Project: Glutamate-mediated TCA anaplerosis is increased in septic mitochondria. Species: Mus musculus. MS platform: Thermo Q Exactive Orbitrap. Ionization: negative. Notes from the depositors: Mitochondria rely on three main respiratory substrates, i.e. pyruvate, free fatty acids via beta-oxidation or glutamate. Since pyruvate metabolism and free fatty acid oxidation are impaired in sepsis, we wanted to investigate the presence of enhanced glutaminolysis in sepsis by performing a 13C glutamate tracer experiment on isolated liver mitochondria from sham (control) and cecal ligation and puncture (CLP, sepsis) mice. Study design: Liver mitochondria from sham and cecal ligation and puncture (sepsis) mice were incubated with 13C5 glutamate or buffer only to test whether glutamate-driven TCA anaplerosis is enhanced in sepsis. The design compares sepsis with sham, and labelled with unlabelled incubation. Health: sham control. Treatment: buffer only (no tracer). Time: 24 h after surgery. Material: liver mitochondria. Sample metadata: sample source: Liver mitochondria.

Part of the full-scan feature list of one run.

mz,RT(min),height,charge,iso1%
99.926,12.34,9.6e5,-,-
100.934,12.34,8.8e5,-,-
114.934,12.34,2.3e5,-,-
212.076,12.35,4.6e6,-,-
737.083,12.35,3.5e5,1,30
726.092,12.35,3.4e5,2,47
899.619,12.35,2.1e5,1,36
214.182,12.36,3.3e6,-,-
888.628,12.36,3.3e5,1,31
119.035,12.37,3.3e5,-,-
130.944,12.38,9.3e5,-,-
300.194,12.39,2.2e5,1,18
115.921,12.40,4.1e6,-,-
116.921,12.41,5.3e5,-,-
212.076,12.43,4.6e6,-,-
115.921,12.43,4.0e6,-,-
214.182,12.44,3.5e6,-,-
286.178,12.44,2.2e5,-,-
116.929,12.47,3.2e6,-,-
280.160,12.48,6.5e5,-,-
119.035,12.49,3.6e5,-,-
99.045,12.50,4.1e5,-,-
121.030,12.57,1.8e6,-,-
233.061,12.64,8.8e5,1,7
305.024,12.74,6.2e5,-,-
161.046,12.74,3.0e5,-,-
108.997,12.74,2.0e5,-,-
214.182,12.75,3.6e6,-,-
218.141,12.75,1.2e6,-,-
127.015,12.75,1.2e6,-,-
114.093,12.75,5.7e5,1,7
119.035,12.75,3.9e5,-,-
98.972,12.75,3.2e5,-,-
183.028,12.75,2.1e5,-,-
206.050,12.76,2.4e5,-,-
286.240,12.76,2.2e5,-,-
397.649,12.76,2.0e5,2,41
322.046,12.85,2.5e5,-,-
203.050,12.94,6.0e5,1,7
138.056,12.95,7.9e5,1,7
169.062,12.95,3.1e5,-,-
173.082,13.01,4.1e5,1,10
263.013,13.03,2.5e5,-,-
214.182,13.08,3.0e6,-,-
119.035,13.12,3.2e5,-,-
267.097,13.14,3.6e5,1,11
281.113,13.15,5.2e5,1,13
245.115,13.15,3.7e5,1,13
227.105,13.15,3.6e5,1,10
130.088,13.15,2.2e5,-,-
259.131,13.16,1.5e6,1,13
154.088,13.16,6.4e5,-,-
366.081,13.18,2.0e5,-,-
213.079,13.19,6.6e5,1,4
88.049,13.23,2.1e6,-,-
119.035,13.23,3.3e5,-,-
87.044,13.24,2.0e5,-,-
261.125,13.24,2.0e5,-,-
156.013,13.25,5.2e5,-,-
251.052,13.26,2.4e5,-,-
99.007,13.29,2.9e5,-,-
89.050,13.30,2.0e5,-,-
304.098,13.33,5.3e5,1,15
169.049,13.34,1.8e6,-,-
181.010,13.34,5.0e5,-,-
484.280,13.35,2.5e5,1,22
228.198,13.38,7.8e5,-,-
119.035,13.38,3.6e5,-,-
246.982,13.39,3.1e5,-,-
113.022,13.42,7.4e5,-,-
94.981,13.42,3.1e5,-,-
117.020,13.46,3.4e6,-,-
318.114,13.48,1.1e6,1,11
175.098,13.48,2.3e5,-,-
117.020,13.49,4.4e6,-,-
96.960,13.49,1.3e6,-,-
145.087,13.49,9.0e5,-,-
73.030,13.49,5.8e5,-,-
445.083,13.49,5.5e5,1,15
117.020,13.50,4.0e6,-,-
189.065,13.50,1.0e6,-,-
423.101,13.51,3.7e6,1,14
825.223,13.51,4.3e5,1,31
275.089,13.52,1.9e5,-,-
117.020,13.54,4.0e6,1,5
189.065,13.55,1.9e6,2,15
417.093,13.55,7.8e5,-,-
401.108,13.55,4.2e5,1,17
803.241,13.56,1.1e6,-,-
214.182,13.57,2.3e6,-,-
159.103,13.57,1.1e6,-,-
146.046,13.57,2.9e5,-,-
380.125,13.57,2.5e5,-,-
96.960,13.58,1.3e6,-,-
112.986,13.58,1.1e6,-,-
89.025,13.58,9.7e5,-,-
110.976,13.58,7.5e5,-,-
167.070,13.58,5.1e5,-,-
402.116,13.58,2.6e5,-,-
357.128,13.58,2.2e5,-,-
